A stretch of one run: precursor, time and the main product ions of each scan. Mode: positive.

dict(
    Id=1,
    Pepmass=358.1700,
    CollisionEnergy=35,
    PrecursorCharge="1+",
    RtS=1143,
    masses=[114.9240,178.9645,208.8808,209.8864,226.9235,259.8226,295.0859,296.0569,312.9660,340.3434,341.1571,341.9644],
    heights=[14,5,16,4,5,40,92,100,9,52,71,35]
)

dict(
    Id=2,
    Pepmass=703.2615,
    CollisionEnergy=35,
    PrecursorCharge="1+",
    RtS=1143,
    masses=[281.1308,362.2218,362.9973,513.1879,532.6973,536.4096,641.2062,643.2908,655.1198,680.5458,685.0877],
    heights=[24,100,16,15,34,22,39,47,43,56,24]
)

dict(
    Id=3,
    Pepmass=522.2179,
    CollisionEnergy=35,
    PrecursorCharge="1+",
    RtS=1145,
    masses=[164.9763,182.0788],
    heights=[19,100]
)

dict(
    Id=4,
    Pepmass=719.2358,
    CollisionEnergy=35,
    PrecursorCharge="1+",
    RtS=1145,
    masses=[246.9162,395.3286,541.3028,590.1171],
    heights=[70,19,39,100]
)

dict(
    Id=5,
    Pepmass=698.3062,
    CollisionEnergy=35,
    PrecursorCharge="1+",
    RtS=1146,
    masses=[360.2758,530.0796,568.2346],
    heights=[43,100,13]
)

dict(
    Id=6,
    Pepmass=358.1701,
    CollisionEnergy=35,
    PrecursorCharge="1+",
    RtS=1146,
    masses=[114.9653,208.9015,210.0288,258.7599,259.7691,294.3085,295.0128,296.0074,313.0516,339.8687,340.7480,341.7722],
    heights=[12,16,8,32,30,34,83,100,6,13,80,39]
)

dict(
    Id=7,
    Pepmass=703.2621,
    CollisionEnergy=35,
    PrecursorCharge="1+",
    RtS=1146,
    masses=[363.2509,487.4167,521.5215,532.5911,581.2033,615.7799,685.4747],
    heights=[44,69,35,100,23,7,11]
)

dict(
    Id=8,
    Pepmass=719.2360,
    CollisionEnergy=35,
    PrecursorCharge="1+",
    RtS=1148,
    masses=[395.0765,436.6965,481.1713,528.9382,537.1838,541.7004,587.3207,620.9351,652.0640,674.0472],
    heights=[20,48,100,52,41,36,30,24,74,62]
)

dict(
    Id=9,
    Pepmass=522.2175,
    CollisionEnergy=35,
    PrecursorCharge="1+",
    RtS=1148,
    masses=[165.0444,182.0021],
    heights=[16,100]
)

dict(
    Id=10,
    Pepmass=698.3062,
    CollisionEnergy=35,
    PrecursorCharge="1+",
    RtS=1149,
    masses=[360.3436,530.2215,551.2775,568.1096,579.1349,681.6646],
    heights=[31,100,33,57,48,33]
)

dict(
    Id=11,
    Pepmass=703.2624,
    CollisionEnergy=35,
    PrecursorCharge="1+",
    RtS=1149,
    masses=[363.2704,395.3752,502.8739,532.7263,537.0468,571.3461,574.0192,605.4114,685.1372],
    heights=[100,21,17,49,17,14,43,19,21]
)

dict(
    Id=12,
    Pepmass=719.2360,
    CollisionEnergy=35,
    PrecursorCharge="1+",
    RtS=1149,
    masses=[231.1472,379.3351,394.3291,395.1567,558.2263,559.9371],
    heights=[86,18,26,100,33,24]
)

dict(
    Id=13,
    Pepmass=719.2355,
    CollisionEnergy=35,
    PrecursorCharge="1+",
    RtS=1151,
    masses=[309.1887,366.3103,526.8293,573.2552,701.0201],
    heights=[100,16,73,32,66]
)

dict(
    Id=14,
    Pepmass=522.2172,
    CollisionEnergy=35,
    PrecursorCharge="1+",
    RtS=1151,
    masses=[165.0338,182.0816,314.0537,352.2034],
    heights=[18,100,5,6]
)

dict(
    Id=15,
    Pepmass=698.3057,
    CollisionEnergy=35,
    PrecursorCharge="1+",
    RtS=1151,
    masses=[360.2180,365.2565,504.2759,519.1500,530.2704,600.3952],
    heights=[85,38,13,9,100,12]
)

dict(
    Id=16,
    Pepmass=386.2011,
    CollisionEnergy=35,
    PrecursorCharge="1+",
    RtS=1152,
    masses=[114.8939,135.1016,145.0773,163.1216,178.2113,189.9421,205.9210,227.2540,239.0522,257.0275,259.1049,265.7793,274.1359,290.1139,293.8482,295.0452,296.2688,314.3442,327.2477,340.2662,343.3043,351.3714,357.2483,366.4182,367.7422],
    heights=[56,21,40,9,11,49,10,11,16,7,23,27,13,7,10,98,14,58,18,44,9,21,32,33,100]
)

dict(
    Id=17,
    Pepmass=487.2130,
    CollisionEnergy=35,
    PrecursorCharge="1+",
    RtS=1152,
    masses=[147.0756,188.9845,207.2641,278.2621,279.0755,291.0542,307.0060,360.3976,364.9909,383.2761,397.1566,405.3293,413.2638,441.3490,469.9225],
    heights=[100,6,11,6,4,7,5,4,35,8,53,7,9,11,17]
)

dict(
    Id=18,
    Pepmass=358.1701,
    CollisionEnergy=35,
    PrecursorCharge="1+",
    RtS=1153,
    masses=[114.9936,208.9233,257.8220,258.7591,294.3022,294.9315,340.1574,340.9334],
    heights=[7,13,4,36,14,100,16,36]
)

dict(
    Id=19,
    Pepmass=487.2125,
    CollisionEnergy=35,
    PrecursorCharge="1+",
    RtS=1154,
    masses=[147.0155,303.2025,336.9633,365.0427,383.1830,384.8483,395.2920,396.4330,397.1520,399.4525,443.5030,468.3147,469.1354],
    heights=[100,7,6,27,5,6,7,57,19,11,12,12,14]
)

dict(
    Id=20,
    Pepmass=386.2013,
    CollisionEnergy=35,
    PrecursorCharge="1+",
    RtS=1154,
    masses=[114.9236,126.9629,132.0015,144.9471,162.8036,208.9828,254.2090,258.8156,271.2064,281.8239,282.7712,293.9389,294.9082,295.6853,298.0951,299.0560,325.1696,330.7823,357.1834,366.0979,368.0149,371.0629],
    heights=[32,10,5,13,15,12,5,45,9,26,9,7,100,5,14,5,17,32,5,43,22,17]
)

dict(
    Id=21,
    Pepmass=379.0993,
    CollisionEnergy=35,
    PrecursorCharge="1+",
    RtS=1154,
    masses=[147.1481,201.0713,219.1024,233.0063,247.8873,249.0058,251.3065,267.0288,274.8664,290.0518,301.8155,303.0733,313.8745,318.9225,320.2565,337.1536,345.2751,351.7785,362.2251,363.0906],
    heights=[5,100,73,12,9,9,12,5,5,6,5,7,16,31,8,13,5,6,20,91]
)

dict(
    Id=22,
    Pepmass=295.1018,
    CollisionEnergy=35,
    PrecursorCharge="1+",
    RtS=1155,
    masses=[96.8873,114.9807,127.0393,132.9576,145.0255,162.9023,169.0191,175.0879,190.1288,205.0664,205.8076,214.1062,223.0402,228.1742,229.1069,241.0644,249.0253,250.0577,250.9067,254.7617,259.0937,271.3323,277.1516,285.9821],
    heights=[33,75,5,50,46,12,19,18,7,13,5,10,6,24,6,48,36,9,5,5,100,6,77,5]
)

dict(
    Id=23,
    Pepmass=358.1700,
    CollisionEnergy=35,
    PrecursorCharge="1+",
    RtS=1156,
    masses=[114.9694,208.8984,257.9491,258.8845,294.8582,340.1137,340.8204],
    heights=[7,11,5,30,100,11,34]
)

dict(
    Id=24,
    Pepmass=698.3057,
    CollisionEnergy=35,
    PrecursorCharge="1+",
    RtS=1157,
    masses=[490.8668,566.5546,569.0007,662.3105,680.6498],
    heights=[43,11,100,39,38]
)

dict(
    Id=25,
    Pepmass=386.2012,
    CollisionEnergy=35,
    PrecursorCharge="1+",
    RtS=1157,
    masses=[114.9927,133.0530,144.9565,163.0755,168.9179,178.7968,189.0594,214.0390,240.9275,253.8183,257.3095,258.1466,258.8901,277.1505,279.9149,282.1741,287.2683,294.7412,300.0239,304.1201,305.0666,319.2995,322.2595,325.2244,329.1979,340.2095,343.6933,366.0875,368.3014],
    heights=[19,14,10,8,13,8,14,5,8,6,12,42,35,15,13,41,30,100,5,6,34,23,11,8,34,40,4,41,37]
)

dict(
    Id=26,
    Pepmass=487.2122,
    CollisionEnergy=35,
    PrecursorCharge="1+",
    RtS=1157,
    masses=[146.9390,279.2598,306.1635,310.9613,313.2389,325.1642,355.1726,365.0364,382.4629,383.2209,395.1501,397.0545,397.9915,425.2397,431.2891,441.9638,459.0524,468.4093,469.0097],
    heights=[100,16,10,11,17,17,10,17,8,4,10,61,6,10,13,5,7,13,6]
)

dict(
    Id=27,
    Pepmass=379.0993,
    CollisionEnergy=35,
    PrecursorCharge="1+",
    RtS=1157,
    masses=[130.0586,192.8885,201.0077,219.0128,233.2062,248.0845,249.1558,257.9525,264.7417,271.9890,284.2567,287.2622,291.0793,300.0305,318.2661,319.2502,320.9762,321.6517,335.2529,336.1957,337.2969,345.2177,363.1534,364.3618],
    heights=[10,9,51,63,4,15,22,11,8,4,11,5,11,4,9,13,5,12,51,6,11,9,100,4]
)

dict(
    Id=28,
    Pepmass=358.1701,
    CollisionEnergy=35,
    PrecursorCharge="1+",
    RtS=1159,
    masses=[114.9342,208.9795,258.7646,294.2449,294.9530,340.7741],
    heights=[8,10,42,17,100,49]
)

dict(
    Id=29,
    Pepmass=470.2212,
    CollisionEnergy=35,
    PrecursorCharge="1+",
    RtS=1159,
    masses=[164.9835,189.0436,209.1111,243.2428,259.0810,261.1903,262.0089,295.1927,299.3572,302.2233,306.0439,307.2752,308.0583,338.2048,341.2361,364.0944,365.0815,365.9421,378.9049,380.2035,382.0542,424.0930,425.0318,451.8981],
    heights=[17,32,45,63,17,74,20,81,21,30,28,18,58,82,100,17,50,14,47,47,42,66,37,44]
)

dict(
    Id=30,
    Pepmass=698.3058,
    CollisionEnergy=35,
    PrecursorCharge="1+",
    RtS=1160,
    masses=[262.0594,532.1681,551.2794,556.6523,558.4155,651.8079],
    heights=[32,35,79,45,100,42]
)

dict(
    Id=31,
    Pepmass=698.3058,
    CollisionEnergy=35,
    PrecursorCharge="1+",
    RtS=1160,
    masses=[294.9697,516.1500,537.1124,564.3220,608.9947,671.8326],
    heights=[41,39,100,36,89,77]
)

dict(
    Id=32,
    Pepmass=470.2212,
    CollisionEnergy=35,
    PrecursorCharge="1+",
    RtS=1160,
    masses=[145.0804,245.0391,264.1995,295.0769,298.0651,322.0686,323.9626,338.6887,340.1079,346.2134,368.1428,382.2701,395.1976,408.4106,425.9766,427.2503,427.9167,454.3770],
    heights=[6,10,100,11,4,7,10,8,10,7,42,8,11,5,25,4,6,9]
)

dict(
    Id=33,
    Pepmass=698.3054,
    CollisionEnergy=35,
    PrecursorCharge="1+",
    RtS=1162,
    masses=[288.1299,373.8653,394.4621,516.3795,517.9697,526.8648,568.6131,680.0496],
    heights=[14,17,24,42,32,71,17,100]
)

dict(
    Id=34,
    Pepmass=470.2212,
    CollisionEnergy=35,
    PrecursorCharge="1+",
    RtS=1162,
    masses=[235.9910,245.1992,261.8611,266.0422,277.3379,295.2147,296.1268,305.2753,324.3361,337.2443,338.0386,341.1880,356.6779,365.1693,379.3300,408.8532,426.4734,428.4487,453.2838],
    heights=[48,45,91,38,29,100,24,39,20,29,24,37,52,32,72,43,63,29,95]
)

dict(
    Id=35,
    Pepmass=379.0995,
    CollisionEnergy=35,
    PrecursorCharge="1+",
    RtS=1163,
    masses=[200.9255,216.1196,223.0566,234.1177,245.1199,247.2147,249.0591,262.8148,288.9849,319.0983,320.8039,323.0084,331.8525,342.9699,345.8826,351.3924,361.2715],
    heights=[5,4,6,9,6,100,6,6,14,8,11,5,18,19,6,12,54]
)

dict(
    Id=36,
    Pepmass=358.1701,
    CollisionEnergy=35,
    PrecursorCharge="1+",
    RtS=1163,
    masses=[162.9294,179.9728,198.1064,256.1101,258.8606,271.0705,276.7546,288.3166,289.0565,294.1818,294.8800,295.9391,296.9901,306.3333,306.9424,324.1930,324.9908,337.0977,341.7423,342.8793],
    heights=[4,6,7,4,6,6,7,6,13,18,5,15,11,5,9,24,100,5,15,81]
)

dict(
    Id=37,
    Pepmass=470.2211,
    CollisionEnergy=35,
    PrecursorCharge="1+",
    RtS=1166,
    masses=[197.1873,197.9535,249.8067,266.0371,267.1403,294.9901,333.3430,337.2787,338.1215,340.9676,366.2715,371.0803,378.2894,380.3383,398.2503,410.0306,423.2411,424.4703,426.2770,442.4724,447.4082,451.8458],
    heights=[17,7,25,16,25,27,8,8,100,43,11,18,35,19,12,28,22,11,15,9,20,38]
)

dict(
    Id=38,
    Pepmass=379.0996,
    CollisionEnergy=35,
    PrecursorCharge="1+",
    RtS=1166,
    masses=[171.1253,247.1578,264.9341,286.9634,288.9912,297.0693,301.7299,305.3236,313.3677,323.0898,330.9300,333.1826,335.0734,341.7419,343.0851,349.1636,350.0383,361.2171],
    heights=[5,100,10,10,11,10,14,10,14,6,16,16,5,13,6,5,5,29]
)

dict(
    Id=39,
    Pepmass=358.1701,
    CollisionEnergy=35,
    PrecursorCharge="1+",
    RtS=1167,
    masses=[127.0029,180.0231,198.0376,271.1411,276.7201,288.9780,294.2839,296.0820,297.0000,306.8850,323.7753,324.8749,341.0301,342.0915,342.8447],
    heights=[6,6,7,10,4,19,23,7,7,13,4,100,5,18,64]
)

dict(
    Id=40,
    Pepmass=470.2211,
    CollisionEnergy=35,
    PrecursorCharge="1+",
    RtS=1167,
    masses=[174.0743,218.2572,264.1636,294.1837,295.1014,296.2954,302.7079,340.1274,342.4200,359.3266,368.1411,371.2490,427.3903,436.5022,449.0209,455.0484],
    heights=[21,9,100,9,13,9,12,23,10,8,27,5,14,5,7,5]
)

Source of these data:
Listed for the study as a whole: Petroselinum crispum, blank sample
Instrument: LTQ-FT (Thermo Fisher Scientific)
Sample: cultivar: Paramount; organism: Petroselinum crispum; treatment: cultivation shelf grown, 34S labeled
Title: LC-MS analysis of parsley
Accession: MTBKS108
